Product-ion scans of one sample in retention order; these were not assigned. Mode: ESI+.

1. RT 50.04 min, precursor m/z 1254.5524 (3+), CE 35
- 1171.5183 / 39
- 1177.6201 / 36
- 1183.4097 / 34
- 1187.0212 / 39
- 1193.0615 / 28
- 1237.0524 / 100
- 1239.8335 / 43
- 1242.9188 / 58
- 1788.3007 / 41
- 1972.8422 / 42

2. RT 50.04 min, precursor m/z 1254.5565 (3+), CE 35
- 1171.8062 / 35
- 1177.5891 / 32
- 1181.0182 / 49
- 1187.1080 / 55
- 1192.6381 / 30
- 1236.8470 / 55
- 1237.4932 / 100
- 1239.8423 / 57
- 1242.9475 / 59
- 1789.1023 / 51

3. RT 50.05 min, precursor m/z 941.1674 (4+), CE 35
- 925.8060 / 45
- 928.3199 / 100
- 1127.0602 / 25
- 1187.6008 / 25
- 1192.9124 / 56
- 1193.7556 / 24
- 1206.3578 / 38
- 1216.7544 / 30
- 1217.7202 / 24
- 1222.0317 / 26

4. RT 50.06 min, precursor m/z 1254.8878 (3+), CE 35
- 1177.5126 / 24
- 1183.6409 / 31
- 1186.7756 / 24
- 1237.1177 / 100
- 1239.6740 / 34
- 1242.8032 / 29
- 1779.5970 / 24
- 1788.6228 / 45
- 1946.8634 / 68
- 1991.1365 / 40

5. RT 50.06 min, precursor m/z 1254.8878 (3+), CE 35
- 1171.7473 / 21
- 1181.1743 / 32
- 1184.1398 / 26
- 1187.2919 / 33
- 1193.2762 / 27
- 1237.3093 / 100
- 1239.9921 / 39
- 1243.5046 / 44
- 1788.6080 / 22
- 1789.5074 / 35

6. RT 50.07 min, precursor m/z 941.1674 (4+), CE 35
- 925.9149 / 76
- 928.1763 / 90
- 928.9062 / 50
- 1181.3010 / 65
- 1187.2365 / 45
- 1193.3070 / 100
- 1206.2178 / 48
- 1211.5574 / 41
- 1216.2200 / 70
- 1217.0701 / 41

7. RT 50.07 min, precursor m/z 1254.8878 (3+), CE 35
- 1914.8606 / 34
- 1926.9999 / 100
- 1936.2208 / 20
- 1940.9467 / 19
- 1946.0211 / 13
- 1952.2732 / 21
- 1982.3409 / 42
- 1985.6082 / 12
- 1991.7620 / 11
- 1994.8553 / 39

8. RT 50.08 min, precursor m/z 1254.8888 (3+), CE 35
- 1171.5945 / 24
- 1177.6826 / 29
- 1183.8259 / 29
- 1186.6123 / 36
- 1192.4146 / 25
- 1237.0596 / 100
- 1239.9392 / 49
- 1242.7249 / 33
- 1788.8871 / 42
- 1972.2555 / 56

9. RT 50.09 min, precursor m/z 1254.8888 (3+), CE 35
- 1186.8319 / 9
- 1192.6217 / 12
- 1236.7837 / 21
- 1937.1418 / 40
- 1949.2416 / 8
- 1982.6461 / 27
- 1990.8748 / 75
- 1991.8785 / 20
- 1993.6542 / 29
- 1995.0170 / 100

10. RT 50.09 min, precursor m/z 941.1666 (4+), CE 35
- 909.2302 / 42
- 913.5396 / 47
- 925.9154 / 41
- 928.4880 / 100
- 1187.1572 / 44
- 1193.8195 / 61
- 1216.5320 / 55
- 1222.5137 / 44
- 1957.7714 / 44
- 1992.6407 / 49

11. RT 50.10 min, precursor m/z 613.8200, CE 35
- 226.2758 / 73
- 407.3276 / 26
- 467.4610 / 32
- 486.2234 / 25
- 529.0323 / 41
- 531.3511 / 22
- 552.4183 / 100
- 564.3827 / 93
- 580.3764 / 28
- 597.1935 / 31

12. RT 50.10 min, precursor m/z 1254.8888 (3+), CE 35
- 1181.1770 / 28
- 1186.8805 / 34
- 1217.3140 / 28
- 1237.1946 / 100
- 1239.8450 / 40
- 1243.0580 / 47
- 1788.4921 / 32
- 1789.2820 / 32
- 1949.4031 / 59
- 1978.3234 / 80

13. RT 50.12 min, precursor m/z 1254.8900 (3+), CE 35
- 1177.8240 / 26
- 1186.8813 / 25
- 1236.7903 / 49
- 1242.5808 / 27
- 1661.0629 / 22
- 1788.2458 / 41
- 1916.5751 / 51
- 1979.9410 / 39
- 1985.6501 / 100
- 1990.0305 / 22

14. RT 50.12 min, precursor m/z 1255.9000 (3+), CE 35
- 1181.4302 / 26
- 1183.9409 / 22
- 1187.1853 / 28
- 1217.5680 / 23
- 1234.1932 / 24
- 1237.5009 / 100
- 1240.4440 / 27
- 1243.2186 / 47
- 1780.4039 / 28
- 1990.6815 / 30

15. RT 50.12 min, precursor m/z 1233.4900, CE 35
- 947.6543 / 16
- 951.9030 / 17
- 956.6831 / 20
- 957.3534 / 100
- 1023.4075 / 24
- 1067.3715 / 44
- 1084.0770 / 17
- 1128.0220 / 17
- 1167.2424 / 28
- 1213.7747 / 25

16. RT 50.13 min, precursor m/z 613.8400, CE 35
- 406.0121 / 14
- 477.2796 / 23
- 483.4744 / 20
- 511.4935 / 24
- 577.2122 / 23
- 589.2169 / 56
- 595.2673 / 51
- 596.4124 / 66
- 599.1852 / 100
- 604.3651 / 81

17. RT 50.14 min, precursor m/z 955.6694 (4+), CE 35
- 1735.2679 / 62
- 1858.5593 / 36
- 1878.5060 / 53
- 1939.1781 / 86
- 1968.5499 / 31
- 1972.2058 / 30
- 1973.0750 / 100
- 1989.9260 / 82
- 1995.2719 / 33
- 1997.8099 / 32

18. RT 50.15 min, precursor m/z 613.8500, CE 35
- 370.4249 / 25
- 455.6608 / 93
- 499.2751 / 21
- 516.3864 / 16
- 560.6771 / 33
- 563.1495 / 33
- 572.7397 / 26
- 581.0448 / 33
- 595.3376 / 37
- 599.5849 / 100

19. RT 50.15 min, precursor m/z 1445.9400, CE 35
- 621.0640 / 48
- 823.4103 / 25
- 1222.2395 / 24
- 1403.5785 / 33
- 1414.9064 / 100

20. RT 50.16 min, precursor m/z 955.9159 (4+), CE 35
- 891.2679 / 6
- 944.7889 / 8
- 1884.9171 / 13
- 1935.7894 / 14
- 1942.1063 / 100
- 1950.9017 / 25
- 1958.2660 / 56
- 1970.8663 / 12
- 1986.5940 / 57
- 1999.0848 / 10

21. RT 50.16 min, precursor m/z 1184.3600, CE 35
- 681.5308 / 39
- 874.6578 / 21
- 895.6633 / 49
- 909.1899 / 25
- 1104.2588 / 24
- 1111.2321 / 45
- 1153.6635 / 100
- 1157.9091 / 30
- 1161.8215 / 53
- 1165.5122 / 40

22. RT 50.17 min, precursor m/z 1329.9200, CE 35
- 478.2830 / 11
- 1036.8558 / 13
- 1203.7205 / 20
- 1259.9598 / 11
- 1289.9702 / 23
- 1295.2288 / 19
- 1299.0477 / 25
- 1301.1055 / 28
- 1305.4041 / 71
- 1311.4862 / 100

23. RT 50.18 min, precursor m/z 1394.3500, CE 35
- 539.4727 / 8
- 707.6033 / 8
- 940.8922 / 21
- 1022.2191 / 23
- 1127.7236 / 9
- 1215.3436 / 15
- 1368.6018 / 100

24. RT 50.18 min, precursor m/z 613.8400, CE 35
- 350.0049 / 46
- 451.2443 / 32
- 453.3614 / 29
- 540.2104 / 44
- 551.4988 / 35
- 562.1856 / 51
- 564.8028 / 43
- 566.3264 / 77
- 568.5600 / 100
- 598.8611 / 96

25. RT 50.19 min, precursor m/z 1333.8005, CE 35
- 385.2416 / 15
- 441.1300 / 15
- 538.1642 / 22
- 571.7653 / 17
- 651.4451 / 100
- 727.5183 / 25
- 922.2817 / 48
- 1011.3130 / 28
- 1211.6661 / 49
- 1244.0165 / 39

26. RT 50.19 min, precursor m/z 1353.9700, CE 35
- 576.2089 / 45
- 617.5100 / 77
- 741.7250 / 33
- 833.0564 / 23
- 856.6427 / 42
- 1184.6759 / 50
- 1274.9043 / 100
- 1320.3268 / 19
- 1335.7515 / 21
- 1336.9827 / 19

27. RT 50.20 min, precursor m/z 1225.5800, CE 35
- 477.2855 / 41
- 619.2782 / 63
- 768.7454 / 50
- 995.7406 / 27
- 1084.4136 / 28
- 1127.7339 / 66
- 1133.6763 / 47
- 1137.4240 / 100
- 1164.8882 / 27
- 1208.2751 / 87

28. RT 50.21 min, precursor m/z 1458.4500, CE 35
- 715.9362 / 24
- 756.5016 / 36
- 1050.4142 / 19
- 1115.5994 / 21
- 1190.9883 / 87
- 1248.3705 / 67
- 1267.9323 / 62
- 1344.7427 / 100
- 1345.9387 / 62
- 1440.5763 / 43

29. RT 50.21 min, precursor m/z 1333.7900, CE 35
- 474.0842 / 27
- 664.5337 / 24
- 1025.3278 / 100
- 1032.7434 / 53
- 1228.5557 / 92
- 1229.9102 / 57
- 1314.5457 / 41

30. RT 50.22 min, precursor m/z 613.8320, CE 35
- 331.2928 / 24
- 444.3436 / 31
- 457.7068 / 50
- 562.3559 / 32
- 569.4233 / 98
- 570.3374 / 100
- 579.6647 / 24
- 580.5638 / 88
- 595.5555 / 79
- 597.4763 / 29

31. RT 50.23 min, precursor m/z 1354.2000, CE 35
- 497.3215 / 25
- 675.0361 / 3
- 712.5526 / 10
- 747.3320 / 8
- 1251.6174 / 100
- 1310.4174 / 57
- 1328.0377 / 12
- 1331.7269 / 39

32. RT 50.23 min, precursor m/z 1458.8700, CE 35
- 586.6700 / 37
- 630.2340 / 36
- 737.5110 / 33
- 752.2202 / 59
- 1070.3719 / 29
- 1212.9438 / 100
- 1307.1903 / 46
- 1374.8754 / 59
- 1397.2971 / 44
- 1410.5977 / 43

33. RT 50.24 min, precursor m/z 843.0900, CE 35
- 409.0045 / 46
- 498.0084 / 49
- 730.2906 / 49
- 804.2956 / 54
- 813.5383 / 100
- 821.2983 / 61
- 824.2790 / 57
- 825.6103 / 49
- 826.3078 / 70
- 827.1243 / 83

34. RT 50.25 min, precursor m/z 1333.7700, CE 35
- 888.4008 / 4
- 1094.8638 / 31
- 1112.0587 / 21
- 1310.2677 / 100
- 1332.0466 / 21

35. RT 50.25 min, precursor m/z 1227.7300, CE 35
- 808.1579 / 35
- 827.4682 / 28
- 904.2910 / 15
- 955.8368 / 16
- 1030.0486 / 96
- 1153.0422 / 100
- 1169.5516 / 13

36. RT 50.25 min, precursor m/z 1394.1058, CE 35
- 538.2212 / 12
- 781.8021 / 28
- 813.8422 / 6
- 867.0652 / 27
- 901.2001 / 6
- 1239.7006 / 13
- 1365.8119 / 100
- 1375.6577 / 51

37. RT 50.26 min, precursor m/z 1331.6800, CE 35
- 547.7281 / 18
- 633.3619 / 22
- 664.3903 / 85
- 832.8354 / 31
- 1081.7040 / 30
- 1300.0837 / 55
- 1311.0861 / 100
- 1314.3497 / 64

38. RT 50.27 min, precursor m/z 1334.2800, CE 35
- 445.8045 / 21
- 663.1925 / 19
- 819.7031 / 35
- 930.6711 / 27
- 1093.6489 / 12
- 1114.0310 / 88
- 1315.6165 / 51
- 1316.5382 / 100
- 1317.5574 / 27
- 1318.2664 / 23

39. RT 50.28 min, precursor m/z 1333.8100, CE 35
- 589.3857 / 56
- 719.1849 / 25
- 733.6656 / 23
- 949.3510 / 100
- 993.5068 / 43
- 1066.4199 / 67
- 1315.1814 / 31
- 1316.3564 / 59

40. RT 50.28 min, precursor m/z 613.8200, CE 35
- 345.3464 / 13
- 449.4625 / 20
- 481.3010 / 52
- 484.9214 / 13
- 577.0515 / 18
- 586.4139 / 14
- 591.0590 / 61
- 595.5291 / 100
- 596.1910 / 30
- 597.2943 / 15

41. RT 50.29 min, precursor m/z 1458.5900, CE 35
- 567.6109 / 59
- 797.8679 / 22
- 868.8406 / 24
- 921.1621 / 22
- 1327.5000 / 9
- 1414.6061 / 23
- 1437.8214 / 100

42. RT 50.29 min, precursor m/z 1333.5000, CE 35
- 800.6937 / 44
- 813.1497 / 12
- 1067.4978 / 28
- 1205.0793 / 16
- 1213.2986 / 28
- 1284.7063 / 86
- 1310.7764 / 100
- 1316.9543 / 48

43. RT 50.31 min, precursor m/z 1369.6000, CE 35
- 1075.1624 / 100
- 1159.0671 / 34
- 1270.9003 / 52
- 1340.1976 / 14
- 1351.1387 / 28

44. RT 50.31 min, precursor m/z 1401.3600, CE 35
- 697.2064 / 19
- 887.7678 / 23
- 1025.6539 / 16
- 1058.7111 / 37
- 1161.1056 / 53
- 1265.6799 / 9
- 1269.7283 / 100
- 1304.2203 / 47
- 1365.1595 / 40
- 1383.8628 / 27

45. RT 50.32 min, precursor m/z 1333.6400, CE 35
- 773.2227 / 15
- 828.7154 / 30
- 934.5583 / 16
- 1116.6227 / 12
- 1124.0416 / 39
- 1267.2200 / 100

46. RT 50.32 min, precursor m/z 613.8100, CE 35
- 395.3978 / 35
- 486.4523 / 31
- 488.9171 / 35
- 541.0566 / 36
- 545.1482 / 100
- 569.3205 / 31
- 586.3260 / 30
- 594.0663 / 40
- 596.6956 / 63
- 601.7773 / 87

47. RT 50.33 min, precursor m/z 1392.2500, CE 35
- 639.6921 / 16
- 649.5038 / 63
- 801.8379 / 37
- 830.3354 / 60
- 962.2922 / 37
- 1003.7214 / 27
- 1145.7351 / 26
- 1189.6860 / 26
- 1271.8589 / 42
- 1374.6802 / 100

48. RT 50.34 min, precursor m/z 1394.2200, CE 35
- 486.4147 / 100
- 882.7992 / 26
- 905.4653 / 45
- 1040.5624 / 79
- 1154.4686 / 18
- 1363.5852 / 44
- 1375.4354 / 78

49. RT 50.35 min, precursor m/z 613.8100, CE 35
- 426.9519 / 31
- 459.2968 / 25
- 486.1064 / 17
- 492.1715 / 25
- 522.4809 / 18
- 525.3086 / 41
- 531.6037 / 14
- 595.3532 / 62
- 596.5004 / 100
- 604.8981 / 31

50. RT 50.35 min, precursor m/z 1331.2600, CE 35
- 771.6631 / 13
- 893.5688 / 16
- 953.4949 / 8
- 1300.7749 / 7
- 1308.9523 / 100
- 1312.7222 / 22

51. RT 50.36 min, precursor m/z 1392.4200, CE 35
- 585.1376 / 100
- 916.2949 / 32
- 1043.8861 / 23
- 1130.3823 / 67
- 1148.6548 / 84
- 1263.8022 / 20
- 1289.4336 / 35
- 1356.8450 / 42
- 1363.1506 / 22
- 1373.8754 / 35

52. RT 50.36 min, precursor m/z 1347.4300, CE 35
- 1033.5952 / 68
- 1051.5729 / 35
- 1258.5923 / 47
- 1295.6561 / 46
- 1301.1033 / 66
- 1310.8428 / 11
- 1316.8840 / 50
- 1328.9089 / 100
- 1329.5120 / 54
- 1330.3914 / 56

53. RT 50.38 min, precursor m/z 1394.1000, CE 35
- 392.9851 / 28
- 493.2488 / 38
- 550.3789 / 50
- 568.7179 / 47
- 725.7719 / 93
- 840.5186 / 73
- 952.4714 / 73
- 1358.4811 / 100

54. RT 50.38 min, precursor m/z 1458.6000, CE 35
- 853.6390 / 38
- 981.7830 / 22
- 1070.3423 / 32
- 1300.6742 / 100
- 1397.6892 / 42
- 1440.2405 / 46
- 1440.9940 / 66
- 1441.6886 / 75

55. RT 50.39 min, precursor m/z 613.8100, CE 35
- 325.2379 / 30
- 381.3974 / 23
- 406.8439 / 26
- 448.1279 / 26
- 481.7128 / 62
- 483.0890 / 35
- 529.4280 / 48
- 571.4324 / 100
- 577.5927 / 27
- 596.2880 / 20

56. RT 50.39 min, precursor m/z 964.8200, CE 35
- 655.0439 / 80
- 724.8997 / 54
- 751.4390 / 44
- 799.3743 / 60
- 853.6547 / 82
- 875.2349 / 47
- 918.6197 / 57
- 921.3741 / 52
- 946.6642 / 86
- 948.5220 / 100

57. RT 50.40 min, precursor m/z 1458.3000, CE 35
- 900.9090 / 15
- 913.0901 / 55
- 1293.6035 / 24
- 1301.8831 / 48
- 1338.3488 / 44
- 1348.5757 / 100
- 1356.6912 / 19
- 1413.0503 / 15

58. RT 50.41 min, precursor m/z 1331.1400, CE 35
- 621.6442 / 18
- 626.3123 / 13
- 1004.0452 / 8
- 1044.8887 / 10
- 1205.4222 / 8
- 1220.4182 / 30
- 1248.4131 / 22
- 1250.9778 / 27
- 1277.2316 / 100
- 1308.2742 / 72

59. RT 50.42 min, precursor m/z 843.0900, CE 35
- 676.2446 / 47
- 697.6029 / 41
- 802.1064 / 39
- 809.6286 / 41
- 811.5967 / 44
- 814.6055 / 44
- 824.3272 / 100
- 826.7737 / 48
- 827.9544 / 49
- 833.7778 / 59

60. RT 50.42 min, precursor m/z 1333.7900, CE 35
- 601.3337 / 17
- 653.4360 / 24
- 962.8060 / 16
- 990.8812 / 26
- 1059.0896 / 11
- 1067.7979 / 100
- 1161.7734 / 9
- 1197.4856 / 26
- 1312.4871 / 70
- 1316.8013 / 36

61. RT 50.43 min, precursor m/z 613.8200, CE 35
- 186.9774 / 16
- 294.2719 / 12
- 400.2670 / 16
- 501.1812 / 13
- 518.9039 / 13
- 541.1068 / 54
- 586.3638 / 17
- 595.4483 / 33
- 596.4732 / 100
- 597.4258 / 36

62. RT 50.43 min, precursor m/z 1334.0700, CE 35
- 652.6118 / 47
- 757.5789 / 48
- 926.3761 / 71
- 1027.1708 / 100

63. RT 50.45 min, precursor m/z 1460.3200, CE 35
- 499.2844 / 62
- 711.8672 / 50
- 779.7762 / 66
- 1249.0005 / 55
- 1364.4115 / 48
- 1370.0239 / 68
- 1373.7181 / 68
- 1395.9700 / 90
- 1415.1403 / 64
- 1434.3751 / 100

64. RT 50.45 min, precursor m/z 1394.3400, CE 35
- 579.3862 / 20
- 766.7783 / 42
- 829.5125 / 32
- 844.3765 / 19
- 925.5745 / 25
- 947.5924 / 27
- 1149.4746 / 45
- 1168.6351 / 31
- 1343.6300 / 100
- 1369.9851 / 91

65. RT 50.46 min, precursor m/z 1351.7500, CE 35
- 474.7778 / 17
- 594.0862 / 73
- 657.8192 / 66
- 752.4933 / 73
- 1114.6403 / 47
- 1145.8828 / 51
- 1262.5704 / 100
- 1315.4896 / 95
- 1334.3073 / 38
- 1348.1460 / 62

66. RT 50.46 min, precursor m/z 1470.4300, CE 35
- 511.0368 / 36
- 735.0300 / 69
- 853.4104 / 74
- 919.5405 / 33
- 1040.0652 / 91
- 1258.7407 / 39
- 1387.0670 / 58
- 1444.3586 / 86
- 1451.3086 / 62
- 1452.7014 / 100

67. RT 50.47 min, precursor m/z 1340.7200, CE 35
- 855.3148 / 16
- 880.3534 / 9
- 1013.2946 / 9
- 1152.4933 / 17
- 1252.5029 / 18
- 1284.0546 / 27
- 1303.4849 / 100
- 1322.8823 / 27

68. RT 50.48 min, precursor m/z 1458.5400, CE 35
- 634.9422 / 14
- 947.1019 / 79
- 1272.9333 / 78
- 1394.8325 / 100

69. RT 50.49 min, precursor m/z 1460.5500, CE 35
- 584.7603 / 20
- 611.9726 / 10
- 623.9044 / 16
- 764.7144 / 48
- 1185.6473 / 25
- 1214.9181 / 18
- 1350.3905 / 23
- 1361.6414 / 100
- 1406.9902 / 45
- 1441.5319 / 26

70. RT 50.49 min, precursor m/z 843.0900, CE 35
- 444.8807 / 25
- 453.3102 / 37
- 646.7182 / 68
- 715.6638 / 19
- 762.5369 / 30
- 771.3304 / 59
- 825.7327 / 100

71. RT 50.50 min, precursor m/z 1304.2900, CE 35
- 891.8397 / 34
- 923.0265 / 71
- 988.7871 / 32
- 1052.8381 / 29
- 1205.6523 / 44
- 1220.6216 / 39
- 1267.8115 / 46
- 1282.3412 / 72
- 1285.5154 / 100
- 1286.7561 / 54

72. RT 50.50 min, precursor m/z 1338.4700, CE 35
- 799.0708 / 62
- 908.0364 / 65
- 1094.6788 / 35
- 1120.7181 / 49
- 1174.2671 / 31
- 1307.3643 / 52
- 1309.3220 / 42
- 1310.1387 / 74
- 1320.8428 / 32
- 1323.4219 / 100

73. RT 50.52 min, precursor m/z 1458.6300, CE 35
- 506.4339 / 20
- 574.1732 / 23
- 822.8388 / 82
- 964.8173 / 100
- 1057.3136 / 66
- 1301.3116 / 17
- 1321.7894 / 59

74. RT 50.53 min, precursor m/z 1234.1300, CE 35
- 632.9668 / 65
- 876.3508 / 77
- 991.6033 / 61
- 996.2001 / 100
- 1066.0122 / 41
- 1076.4081 / 61
- 1160.2681 / 79
- 1207.7317 / 96
- 1208.5820 / 59
- 1216.7688 / 71

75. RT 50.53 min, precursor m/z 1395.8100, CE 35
- 374.2711 / 60
- 887.5020 / 42
- 924.7473 / 100
- 1169.7455 / 58
- 1170.4844 / 59
- 1212.6165 / 24
- 1313.0118 / 46
- 1336.6786 / 19
- 1342.8151 / 44
- 1378.0806 / 48

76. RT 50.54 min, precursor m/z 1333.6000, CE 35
- 441.1857 / 65
- 536.7233 / 85
- 852.1140 / 67
- 927.5742 / 59
- 980.7762 / 23
- 981.5668 / 100
- 1062.2676 / 26
- 1122.6025 / 49
- 1171.5911 / 57
- 1285.8086 / 67

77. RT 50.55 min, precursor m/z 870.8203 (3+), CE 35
- 653.5082 / 38
- 979.5291 / 32
- 1790.7443 / 33
- 1935.3801 / 29
- 1947.6744 / 63
- 1961.2445 / 31
- 1978.6238 / 80
- 1979.3420 / 35
- 1986.8033 / 65
- 1997.9757 / 100

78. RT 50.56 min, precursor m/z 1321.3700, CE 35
- 583.5767 / 13
- 878.1565 / 18
- 880.6479 / 18
- 990.0206 / 18
- 1159.1598 / 16
- 1165.4802 / 11
- 1190.0778 / 24
- 1231.0724 / 18
- 1289.8640 / 13
- 1302.7437 / 100

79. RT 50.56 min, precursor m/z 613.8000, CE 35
- 311.2782 / 14
- 356.3283 / 25
- 461.4713 / 33
- 462.1544 / 24
- 500.2086 / 28
- 515.3431 / 20
- 586.1968 / 14
- 595.4297 / 22
- 596.6463 / 30
- 605.0968 / 100

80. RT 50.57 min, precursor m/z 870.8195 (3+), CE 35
- 1844.7253 / 4
- 1864.8417 / 5
- 1898.6677 / 9
- 1902.2429 / 30
- 1913.3318 / 69
- 1934.9364 / 13
- 1946.7365 / 4
- 1972.1477 / 14
- 1978.0720 / 100
- 1978.8904 / 15

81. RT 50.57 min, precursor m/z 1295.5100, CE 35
- 537.2021 / 79
- 691.4578 / 41
- 880.7311 / 100
- 888.1857 / 42
- 1036.2463 / 75
- 1051.4744 / 57
- 1065.3000 / 60
- 1178.9231 / 81
- 1188.9441 / 78
- 1267.8824 / 40

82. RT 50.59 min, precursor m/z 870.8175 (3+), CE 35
- 1682.8303 / 13
- 1919.6017 / 17
- 1945.3870 / 14
- 1957.1584 / 34
- 1969.4875 / 28
- 1977.6526 / 42
- 1982.8761 / 100
- 1988.4432 / 11
- 1995.1847 / 20
- 1997.7872 / 23

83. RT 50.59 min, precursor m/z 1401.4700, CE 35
- 507.7205 / 26
- 662.8831 / 43
- 729.6799 / 58
- 835.3302 / 21
- 1187.6669 / 84
- 1211.2705 / 100
- 1288.4614 / 59
- 1351.2502 / 17
- 1372.8552 / 35
- 1383.1008 / 27

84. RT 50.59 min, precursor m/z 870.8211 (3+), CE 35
- 1878.1178 / 19
- 1901.8073 / 42
- 1939.1505 / 16
- 1941.6809 / 23
- 1958.0521 / 72
- 1961.4584 / 14
- 1963.7841 / 10
- 1978.4143 / 77
- 1980.9681 / 44
- 1990.5414 / 100

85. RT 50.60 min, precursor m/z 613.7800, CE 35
- 225.2198 / 8
- 361.3710 / 37
- 397.3273 / 13
- 419.0505 / 32
- 467.5508 / 20
- 516.4106 / 75
- 591.3289 / 92
- 595.8834 / 100
- 597.0795 / 14
- 604.8005 / 9

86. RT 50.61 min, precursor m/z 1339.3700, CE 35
- 423.3611 / 24
- 523.4415 / 63
- 571.5663 / 44
- 697.2357 / 21
- 1176.1365 / 20
- 1288.5750 / 33
- 1294.4048 / 64
- 1308.8134 / 100
- 1311.9302 / 21
- 1328.0099 / 87

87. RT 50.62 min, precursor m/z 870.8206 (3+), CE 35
- 653.4998 / 45
- 926.7156 / 33
- 979.4805 / 41
- 1856.2181 / 29
- 1884.7605 / 56
- 1940.7130 / 100
- 1973.2770 / 72
- 1975.6674 / 54
- 1981.2421 / 35
- 1993.8556 / 75

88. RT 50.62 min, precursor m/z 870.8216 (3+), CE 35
- 653.3351 / 95
- 926.4872 / 92
- 979.6942 / 49
- 1032.5969 / 100
- 1125.4747 / 44
- 1134.3375 / 60
- 1929.5823 / 80
- 1968.8466 / 51
- 1971.5311 / 61
- 1996.1653 / 71

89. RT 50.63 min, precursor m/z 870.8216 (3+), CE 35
- 851.0975 / 7
- 1916.0199 / 47
- 1927.4587 / 7
- 1936.7084 / 17
- 1954.2599 / 7
- 1955.0764 / 11
- 1967.9490 / 44
- 1979.0328 / 7
- 1980.0966 / 100
- 1999.1760 / 16

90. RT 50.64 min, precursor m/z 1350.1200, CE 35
- 468.8391 / 30
- 663.6072 / 26
- 822.4924 / 53
- 859.3279 / 27
- 963.3258 / 12
- 1177.4705 / 21
- 1181.5992 / 100
- 1252.2183 / 32
- 1290.0367 / 63
- 1306.2433 / 20

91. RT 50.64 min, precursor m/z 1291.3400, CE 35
- 912.1132 / 54
- 1109.9459 / 58
- 1152.8145 / 61
- 1156.1982 / 39
- 1187.4155 / 61
- 1220.4207 / 100
- 1232.9587 / 83
- 1269.6763 / 47
- 1270.9419 / 43
- 1273.5603 / 81

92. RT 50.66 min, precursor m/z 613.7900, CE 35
- 187.5442 / 56
- 317.9928 / 42
- 542.3474 / 100

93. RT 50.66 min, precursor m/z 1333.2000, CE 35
- 515.6616 / 33
- 708.3683 / 18
- 944.5530 / 23
- 984.7776 / 22
- 1172.5076 / 21
- 1210.1313 / 33
- 1296.4508 / 51
- 1305.7473 / 67
- 1310.7705 / 100
- 1315.0353 / 26

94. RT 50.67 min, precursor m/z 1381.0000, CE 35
- 423.2262 / 18
- 550.3786 / 23
- 686.3740 / 63
- 936.9076 / 32
- 1136.9161 / 52
- 1238.9780 / 58
- 1308.1715 / 100
- 1336.9423 / 64
- 1350.6686 / 28
- 1363.1205 / 79

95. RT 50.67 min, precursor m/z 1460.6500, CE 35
- 562.1643 / 22
- 688.8293 / 18
- 794.7043 / 21
- 924.5839 / 34
- 1049.5072 / 19
- 1133.9247 / 55
- 1151.6279 / 15
- 1234.5819 / 42
- 1339.8861 / 18
- 1443.9418 / 100

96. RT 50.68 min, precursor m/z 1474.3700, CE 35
- 610.6069 / 35
- 613.3307 / 100
- 693.3835 / 32
- 715.3888 / 37
- 1427.2369 / 37

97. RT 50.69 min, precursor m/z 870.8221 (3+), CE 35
- 1793.8308 / 52
- 1925.8411 / 64
- 1940.2521 / 76
- 1959.0768 / 100
- 1960.8322 / 59
- 1962.5819 / 56
- 1978.3500 / 60
- 1990.8059 / 81
- 1994.4055 / 47
- 1997.7704 / 67

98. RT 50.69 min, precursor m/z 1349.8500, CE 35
- 1206.1343 / 100
- 1254.0944 / 16
- 1284.0549 / 58

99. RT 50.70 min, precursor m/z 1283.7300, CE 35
- 462.4836 / 71
- 686.7251 / 19
- 743.4138 / 26
- 1222.5952 / 30
- 1226.4724 / 50
- 1231.7803 / 69
- 1247.1978 / 100
- 1248.1595 / 21
- 1266.3362 / 66
- 1269.1565 / 23

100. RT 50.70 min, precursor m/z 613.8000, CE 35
- 179.9979 / 18
- 388.4487 / 19
- 396.1913 / 53
- 468.2267 / 29
- 482.4905 / 29
- 555.5090 / 19
- 572.4249 / 100
- 575.6989 / 63
- 596.3139 / 34
- 604.5718 / 24

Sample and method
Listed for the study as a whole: food metagenome, blank sample
Acquired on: LTQ-FT (Thermo Fisher Scientific)
Sample: organism: food metagenome; food: Bread
Dataset: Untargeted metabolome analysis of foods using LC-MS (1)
